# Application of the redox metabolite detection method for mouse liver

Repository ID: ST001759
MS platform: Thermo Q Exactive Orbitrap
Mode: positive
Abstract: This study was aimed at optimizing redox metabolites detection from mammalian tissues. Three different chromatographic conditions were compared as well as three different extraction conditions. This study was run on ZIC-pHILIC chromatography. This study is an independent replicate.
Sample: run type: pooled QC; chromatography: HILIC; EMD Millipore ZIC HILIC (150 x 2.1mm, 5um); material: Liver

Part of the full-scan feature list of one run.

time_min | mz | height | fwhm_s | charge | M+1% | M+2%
0.19 | 400.306 | 5.1e4 | 12 | - | - | -
0.19 | 384.311 | 4.5e4 | 12 | - | - | -
0.19 | 78.956 | 3.0e4 | 14 | - | - | -
0.19 | 483.409 | 2.8e4 | 11 | - | - | -
0.22 | 118.068 | 3.8e4 | 42 | - | - | -
0.22 | 737.545 | 3.5e4 | 20 | - | - | -
0.24 | 417.040 | 4.2e4 | 9 | - | - | -
0.24 | 411.179 | 3.9e4 | 60 | - | - | -
0.24 | 839.786 | 3.6e4 | 18 | - | - | -
0.24 | 477.325 | 2.5e4 | 12 | - | - | -
0.29 | 422.338 | 3.3e4 | 11 | - | - | -
0.29 | 161.092 | 2.9e4 | 11 | - | - | -
0.32 | 207.018 | 4.0e4 | 84 | - | - | -
0.32 | 378.260 | 3.8e4 | 15 | - | - | -
0.32 | 278.269 | 2.7e4 | 9 | - | - | -
0.34 | 111.055 | 2.8e4 | 14 | - | - | -
0.37 | 226.098 | 2.8e4 | 24 | - | - | -
0.42 | 74.060 | 4.0e4 | 81 | - | - | -
0.42 | 449.293 | 3.8e4 | 21 | - | - | -
0.42 | 300.169 | 3.0e4 | 32 | - | - | -
0.42 | 125.096 | 3.0e4 | 24 | - | - | -
0.42 | 364.136 | 2.5e4 | 12 | - | - | -
0.44 | 296.243 | 3.1e4 | 20 | - | - | -
0.44 | 517.389 | 3.0e4 | 57 | - | - | -
0.47 | 74.104 | 1.1e5 | 8 | - | - | -
0.47 | 480.234 | 4.2e4 | 93 | - | - | -
0.47 | 158.190 | 3.7e4 | 95 | - | - | -
0.47 | 450.369 | 3.2e4 | 27 | - | - | -
0.47 | 136.076 | 2.7e4 | 12 | - | - | -
0.47 | 135.080 | 2.7e4 | 14 | - | - | -
0.49 | 574.494 | 4.1e4 | 98 | - | - | -
0.49 | 185.092 | 3.7e4 | 14 | - | - | -
0.49 | 312.228 | 2.8e4 | 9 | - | - | -
0.52 | 74.080 | 1.2e5 | 14 | - | - | -
0.52 | 305.171 | 3.5e4 | 32 | - | - | -
0.52 | 220.178 | 3.3e4 | 54 | - | - | -
0.52 | 74.106 | 2.7e4 | 23 | - | - | -
0.54 | 169.122 | 4.0e4 | 36 | - | - | -
0.54 | 127.112 | 2.5e4 | 14 | - | - | -
0.54 | 89.071 | 2.4e4 | 18 | - | - | -
0.57 | 74.114 | 1.4e5 | 41 | - | - | -
0.57 | 186.185 | 3.9e4 | 90 | - | - | -
0.57 | 872.767 | 3.6e4 | 65 | - | - | -
0.57 | 291.253 | 3.5e4 | 18 | - | - | -
0.57 | 483.408 | 3.1e4 | 15 | - | - | -
0.57 | 891.819 | 3.0e4 | 21 | - | - | -
0.57 | 91.054 | 2.8e4 | 18 | - | - | -
0.59 | 251.047 | 3.7e4 | 80 | - | - | -
0.59 | 898.783 | 3.5e4 | 24 | - | - | -
0.59 | 122.060 | 3.4e4 | 30 | - | - | -
0.59 | 540.447 | 3.3e4 | 14 | - | - | -
0.59 | 428.337 | 3.2e4 | 12 | - | - | -
0.59 | 445.120 | 2.9e4 | 18 | - | - | -
0.59 | 217.107 | 2.8e4 | 17 | - | - | -
0.59 | 238.200 | 2.8e4 | 29 | - | - | -
0.59 | 171.186 | 2.4e4 | 9 | - | - | -
0.62 | 146.165 | 3.4e4 | 68 | - | - | -
0.64 | 211.169 | 3.1e4 | 75 | - | - | -
0.64 | 78.956 | 3.0e4 | 11 | - | - | -
0.64 | 332.005 | 2.9e4 | 14 | - | - | -
0.64 | 510.436 | 2.8e4 | 21 | - | - | -
0.64 | 238.099 | 2.8e4 | 30 | - | - | -
0.64 | 783.725 | 2.7e4 | 8 | - | - | -
0.64 | 240.142 | 2.6e4 | 11 | - | - | -
0.64 | 392.168 | 2.5e4 | 14 | - | - | -
0.67 | 287.222 | 2.9e4 | 18 | - | - | -
0.67 | 112.076 | 2.4e4 | 11 | - | - | -
0.67 | 128.071 | 2.2e4 | 9 | - | - | -
0.69 | 358.201 | 4.5e4 | 78 | - | - | -
0.69 | 638.571 | 2.7e4 | 15 | - | - | -
0.69 | 247.227 | 2.7e4 | 26 | - | - | -
0.72 | 612.181 | 2.8e4 | 24 | - | - | -
0.72 | 156.150 | 2.7e4 | 20 | - | - | -
0.72 | 280.162 | 2.4e4 | 23 | - | - | -
0.74 | 337.296 | 3.7e4 | 62 | - | - | -
0.74 | 839.786 | 3.3e4 | 65 | - | - | -
0.77 | 121.040 | 3.7e4 | 66 | - | - | -
0.77 | 187.181 | 3.2e4 | 21 | - | - | -
0.79 | 196.126 | 2.8e4 | 14 | - | - | -
0.82 | 168.123 | 4.1e4 | 84 | - | - | -
0.82 | 179.997 | 2.6e4 | 23 | - | - | -
0.84 | 273.253 | 3.7e4 | 44 | - | - | -
0.84 | 180.159 | 3.6e4 | 60 | - | - | -
0.84 | 177.091 | 3.6e4 | 62 | - | - | -
0.84 | 860.768 | 3.5e4 | 35 | - | - | -
0.84 | 188.129 | 3.1e4 | 45 | - | - | -
0.84 | 172.141 | 2.9e4 | 63 | - | - | -
0.84 | 432.387 | 2.8e4 | 17 | - | - | -
0.84 | 296.243 | 2.7e4 | 15 | - | - | -
0.84 | 279.180 | 2.7e4 | 32 | - | - | -
0.84 | 118.065 | 2.6e4 | 21 | - | - | -
0.87 | 151.012 | 3.7e4 | 60 | - | - | -
0.87 | 156.991 | 3.6e4 | 30 | - | - | -
0.87 | 362.369 | 3.3e4 | 32 | - | - | -
0.87 | 264.253 | 2.4e4 | 23 | - | - | -
0.89 | 75.103 | 6.1e4 | 15 | - | - | -
0.89 | 205.137 | 2.6e4 | 9 | - | - | -
0.92 | 665.465 | 2.9e4 | 26 | - | - | -
0.92 | 139.075 | 2.9e4 | 54 | - | - | -
0.94 | 220.199 | 2.9e4 | 18 | - | - | -
